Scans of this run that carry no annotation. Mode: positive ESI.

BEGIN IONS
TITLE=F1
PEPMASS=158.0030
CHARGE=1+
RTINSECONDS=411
78.9972 11
97.0076 45
106.9919 50
125.0024 100
END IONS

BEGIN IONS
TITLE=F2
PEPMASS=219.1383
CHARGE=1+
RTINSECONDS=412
91.0544 4
105.0702 4
121.0652 5
131.0859 6
135.0443 4
135.0806 5
145.1016 5
149.0600 5
149.0963 6
159.0811 8
159.1172 5
163.0757 18
164.0836 23
173.0061 4
173.0968 6
173.1330 5
176.1074 6
177.0913 100
191.1067 9
201.0912 5
219.1382 57
END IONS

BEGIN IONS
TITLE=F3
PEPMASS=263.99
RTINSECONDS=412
154.9953 4
173.0060 31
178.9714 14
194.9664 3
222.9615 100
235.9930 4
240.9718 24
241.1050 25
END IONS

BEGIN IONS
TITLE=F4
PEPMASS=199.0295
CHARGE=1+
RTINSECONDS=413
78.9972 4
97.0076 19
106.9919 43
125.0025 100
148.0185 3
158.0029 45
176.0134 27
END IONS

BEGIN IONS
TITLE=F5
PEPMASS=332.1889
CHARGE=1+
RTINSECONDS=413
93.0700 4
102.0915 5
107.0857 3
127.0578 9
135.1169 3
150.1281 3
155.0894 3
157.1047 3
167.0892 17
169.1048 32
184.1157 23
186.1312 11
198.1492 16
202.1262 33
230.1216 3
248.1317 100
270.1888 9
296.1678 12
END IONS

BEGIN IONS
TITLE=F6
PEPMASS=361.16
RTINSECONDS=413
81.0702 8
91.0544 8
95.0493 9
95.0856 10
105.0701 10
107.0855 9
109.0649 8
119.0857 11
121.0650 9
121.1013 9
123.0808 8
131.0858 10
133.1012 9
143.0341 13
143.0862 8
145.1016 11
147.0808 8
157.1014 9
161.0961 8
169.1018 8
173.0966 10
187.1122 11
189.0915 8
195.1168 8
209.1332 8
215.1072 9
255.1386 14
269.1541 12
283.1324 7
297.1506 12
301.1051 23
315.1592 17
325.1440 10
343.1548 27
343.1923 11
361.1634 100
END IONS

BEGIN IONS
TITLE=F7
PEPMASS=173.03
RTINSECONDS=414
99.0033 12
122.0193 65
132.0036 21
150.0142 100
173.0302 4
END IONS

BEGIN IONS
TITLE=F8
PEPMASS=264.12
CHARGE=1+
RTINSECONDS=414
154.9953 5
173.0060 34
178.9714 14
194.9661 3
222.9615 100
235.9930 5
240.9719 23
241.1049 27
264.1208 13
END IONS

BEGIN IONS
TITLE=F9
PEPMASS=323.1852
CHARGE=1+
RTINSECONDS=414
75.0444 57
81.0702 15
95.0492 15
95.0856 16
105.0701 13
107.0857 22
109.0651 26
119.0858 21
121.1013 13
123.0806 19
133.1013 17
135.0806 19
145.1016 17
151.0758 26
157.1013 14
159.1170 21
161.0961 18
185.1323 16
187.1117 14
189.0922 14
189.1275 16
199.1127 14
203.1074 18
207.1015 28
221.1175 15
245.1179 14
245.1539 23
259.1336 17
259.1689 14
263.1646 52
265.1431 33
277.1788 15
287.1642 19
305.1390 21
305.1749 35
323.1847 100
END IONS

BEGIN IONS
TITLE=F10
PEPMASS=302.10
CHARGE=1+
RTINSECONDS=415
166.9951 5
176.9793 4
182.9903 65
194.9903 57
261.0723 4
279.0838 100
302.0995 4
END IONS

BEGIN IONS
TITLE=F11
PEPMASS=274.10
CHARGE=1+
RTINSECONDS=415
154.9953 4
166.9954 91
168.9746 13
173.0060 29
174.9853 3
182.9903 100
206.0061 4
251.0892 85
274.1037 12
END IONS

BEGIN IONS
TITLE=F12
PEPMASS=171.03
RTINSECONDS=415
78.9973 10
97.0077 74
102.0130 3
120.0237 46
130.0080 57
148.0186 100
END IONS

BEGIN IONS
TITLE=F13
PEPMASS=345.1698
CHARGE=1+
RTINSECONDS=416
83.0494 10
83.0857 31
91.0542 8
95.0493 13
105.0701 18
107.0855 20
111.0806 9
117.0703 9
119.0856 20
121.0646 10
129.0700 28
131.0856 9
133.0651 17
145.0650 19
147.0807 20
157.1014 10
161.0598 10
161.0963 9
171.1160 10
173.0600 48
173.0957 10
175.0756 31
177.0549 72
187.1118 9
201.0549 59
201.0914 13
215.1070 44
216.1145 8
241.1222 10
243.1019 28
244.1098 28
269.1271 8
285.1486 64
299.1644 17
327.1593 64
345.1695 100
END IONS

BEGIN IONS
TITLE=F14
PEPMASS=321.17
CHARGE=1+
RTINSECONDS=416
93.0699 15
95.0491 13
95.0856 13
97.0649 14
105.0700 13
107.0854 13
109.0651 15
111.0807 17
119.0856 19
121.0650 17
123.0805 13
131.0860 11
133.1015 13
139.0755 30
145.1014 17
147.0807 12
149.0963 12
151.0759 14
157.0864 19
159.0803 12
159.1169 15
161.0963 13
161.1328 19
165.0910 13
171.1170 11
173.0966 15
173.1329 12
187.1125 12
215.1435 13
243.1379 14
257.1549 19
261.1488 17
275.1643 15
285.1482 13
303.1589 32
321.1686 100
END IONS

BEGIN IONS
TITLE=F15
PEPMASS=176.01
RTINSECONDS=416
78.9972 4
97.0077 25
106.9920 38
125.0026 100
148.0186 9
158.0030 23
166.0292 8
176.0135 16
END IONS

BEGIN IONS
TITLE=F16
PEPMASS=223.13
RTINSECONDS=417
113.0598 7
149.0963 34
151.1119 11
159.1169 4
163.1118 4
165.0911 8
166.9713 7
176.9807 12
177.1275 4
178.9713 100
194.9662 16
196.9819 5
199.9967 11
205.1223 5
223.1330 13
END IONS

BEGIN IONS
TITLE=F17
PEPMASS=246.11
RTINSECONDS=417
154.9952 13
157.0110 7
158.9902 5
173.0059 100
174.9854 7
196.0223 3
223.0943 5
228.2323 5
241.1049 44
246.1119 7
END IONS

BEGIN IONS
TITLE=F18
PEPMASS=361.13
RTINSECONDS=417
93.0700 25
95.0493 22
95.0858 26
105.0700 26
107.0858 26
109.0649 32
119.0855 31
121.0651 21
121.1013 21
123.0806 19
133.0650 19
133.1014 22
135.0806 25
143.0342 26
149.0599 20
159.0808 21
159.1171 21
161.0963 33
171.1172 19
173.0961 20
187.1118 20
199.1121 21
209.1333 21
255.1386 24
269.1536 25
283.1331 23
297.1483 42
301.1046 59
301.1426 22
315.1591 39
325.1441 20
325.1789 20
329.1461 42
343.1546 52
343.1912 27
361.1257 100
END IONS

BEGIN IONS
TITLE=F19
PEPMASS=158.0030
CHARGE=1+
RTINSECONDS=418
78.9972 10
97.0076 44
106.9919 49
125.0024 100
END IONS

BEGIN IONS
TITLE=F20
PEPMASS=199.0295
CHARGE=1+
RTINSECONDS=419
78.9972 4
97.0076 19
106.9919 44
125.0025 100
148.0185 4
158.0029 45
176.0134 26
END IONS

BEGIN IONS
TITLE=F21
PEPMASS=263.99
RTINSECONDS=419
154.9954 4
173.0060 31
178.9715 14
194.9664 4
222.9616 100
235.9931 4
240.9720 24
241.1051 25
END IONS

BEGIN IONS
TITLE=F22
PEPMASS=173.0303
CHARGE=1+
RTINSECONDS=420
99.0033 11
122.0193 66
132.0037 21
150.0143 100
173.0303 4
END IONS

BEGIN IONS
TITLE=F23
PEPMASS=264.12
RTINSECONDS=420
154.9953 4
173.0060 33
178.9715 14
194.9665 3
204.1157 7
222.9615 100
223.0948 3
232.1106 8
235.9930 4
240.9719 23
241.1051 29
264.1204 13
END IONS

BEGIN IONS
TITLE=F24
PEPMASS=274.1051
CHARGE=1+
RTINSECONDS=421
166.9954 95
168.9747 12
173.0060 29
182.9904 100
190.0116 3
206.0060 3
251.0450 5
251.0892 83
274.1053 12
END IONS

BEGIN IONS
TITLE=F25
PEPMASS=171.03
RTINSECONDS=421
78.9973 11
97.0077 78
102.0131 3
120.0237 46
130.0081 56
148.0187 100
END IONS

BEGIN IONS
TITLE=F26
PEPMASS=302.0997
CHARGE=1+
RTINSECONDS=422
166.9955 5
176.9796 6
182.9904 70
184.9694 4
194.9904 59
243.0973 6
251.1237 5
261.0736 4
261.1078 10
279.0841 100
279.1179 21
302.1004 4
END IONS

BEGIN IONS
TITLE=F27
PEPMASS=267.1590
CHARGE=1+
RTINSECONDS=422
81.0702 19
93.0700 19
95.0494 20
95.0856 26
105.0700 26
107.0855 32
109.0651 24
109.1014 21
119.0855 30
121.1015 20
123.0806 28
133.0650 18
133.1012 29
137.0964 19
147.0807 31
147.1170 18
149.0964 26
151.0756 82
161.0969 24
165.0913 24
175.0020 31
175.0756 25
175.1121 20
177.0913 60
179.0706 100
189.0912 20
189.1275 33
193.0864 89
203.1439 18
207.1005 18
213.1274 21
231.1384 47
235.1326 36
244.1037 25
249.1483 96
267.1594 86
END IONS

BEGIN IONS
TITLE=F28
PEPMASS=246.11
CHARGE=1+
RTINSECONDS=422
154.9953 14
157.0112 6
158.9903 4
173.0060 100
174.9853 7
223.0946 6
241.1051 44
246.1137 6
END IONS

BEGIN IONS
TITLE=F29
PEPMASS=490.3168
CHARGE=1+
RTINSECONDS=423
81.0702 2
93.0701 6
110.0966 76
416.3172 9
454.2920 2
472.3063 38
490.3171 100
END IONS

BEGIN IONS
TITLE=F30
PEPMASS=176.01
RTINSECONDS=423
78.9973 5
97.0077 26
106.9920 38
125.0026 100
130.0079 3
148.0186 9
158.0031 22
166.0293 8
176.0136 16
END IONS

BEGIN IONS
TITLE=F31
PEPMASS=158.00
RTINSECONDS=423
78.9972 10
97.0076 43
106.9919 48
125.0025 100
END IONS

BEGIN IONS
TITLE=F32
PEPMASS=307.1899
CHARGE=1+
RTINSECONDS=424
105.0697 10
107.0857 10
109.0650 16
109.1015 11
119.0859 12
121.1013 10
123.0807 19
125.0964 12
133.1014 10
135.0806 10
141.0550 14
145.1017 10
151.0757 100
157.1015 9
159.1173 9
161.0964 10
165.0916 11
182.0228 9
187.1119 11
189.1277 38
191.1070 10
201.1274 10
205.1224 12
207.1383 47
229.1221 10
231.1382 36
243.1393 9
249.1487 25
261.1494 10
263.1623 14
266.1167 9
271.1691 11
275.1308 9
289.1435 13
289.1798 21
307.1901 85
END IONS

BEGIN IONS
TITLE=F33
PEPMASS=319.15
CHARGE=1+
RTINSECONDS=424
81.0702 9
93.0701 8
95.0494 12
95.0857 7
105.0700 10
107.0857 10
109.0648 10
119.0856 12
123.0807 9
131.0858 8
133.1014 8
135.0806 7
143.0858 9
145.1015 7
147.0807 9
149.0598 6
157.1015 10
159.1166 9
161.0965 7
163.0755 7
165.0914 12
171.1168 10
173.0962 9
185.1322 7
199.1120 7
213.1274 13
227.1439 8
231.1383 8
255.1384 9
255.1749 9
259.1348 8
273.1497 10
277.1428 7
301.1431 19
301.1798 14
319.1526 100
END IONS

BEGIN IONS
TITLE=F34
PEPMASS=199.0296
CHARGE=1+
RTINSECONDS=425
78.9972 4
97.0077 19
106.9920 44
125.0026 100
148.0186 4
158.0030 47
176.0135 27
END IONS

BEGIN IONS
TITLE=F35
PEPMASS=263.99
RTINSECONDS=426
154.9954 4
173.0060 32
178.9714 14
222.9615 100
223.0946 3
235.9931 5
240.9719 24
241.1050 26
END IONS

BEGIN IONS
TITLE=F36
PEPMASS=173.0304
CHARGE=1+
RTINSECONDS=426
99.0033 12
122.0193 67
132.0037 21
150.0143 100
173.0303 4
END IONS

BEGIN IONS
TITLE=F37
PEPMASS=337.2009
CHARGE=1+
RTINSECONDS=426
97.0286 33
109.0651 3
119.0857 4
123.0806 4
129.0547 7
133.1014 4
149.0967 3
151.0757 33
161.0965 4
171.1171 3
173.1326 3
175.1119 7
179.0705 5
189.1278 12
191.1433 5
207.1383 18
217.1228 5
235.1333 100
249.1124 3
273.1487 3
287.1631 4
305.1747 10
319.1530 4
319.1905 5
337.2008 95
END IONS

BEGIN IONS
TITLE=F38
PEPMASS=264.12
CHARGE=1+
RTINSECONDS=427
154.9953 5
173.0061 33
178.9715 14
194.9665 3
222.9616 100
223.0945 3
235.9930 5
240.9720 24
241.1051 30
264.1207 15
END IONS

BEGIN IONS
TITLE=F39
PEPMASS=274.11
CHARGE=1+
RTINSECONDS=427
154.9954 4
166.9955 92
168.9748 14
173.0060 29
182.9904 100
206.0067 3
251.0893 81
END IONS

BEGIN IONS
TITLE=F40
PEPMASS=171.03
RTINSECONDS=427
78.9973 10
97.0078 76
102.0131 3
120.0238 46
130.0081 58
148.0187 100
END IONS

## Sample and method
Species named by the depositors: Pseudonitzschia
Acquired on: Q-Exactive
Extract: unfiltered
Setting: coastal seawater site
Material: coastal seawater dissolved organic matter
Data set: Pseudonitzschia Metabolomes
Keywords: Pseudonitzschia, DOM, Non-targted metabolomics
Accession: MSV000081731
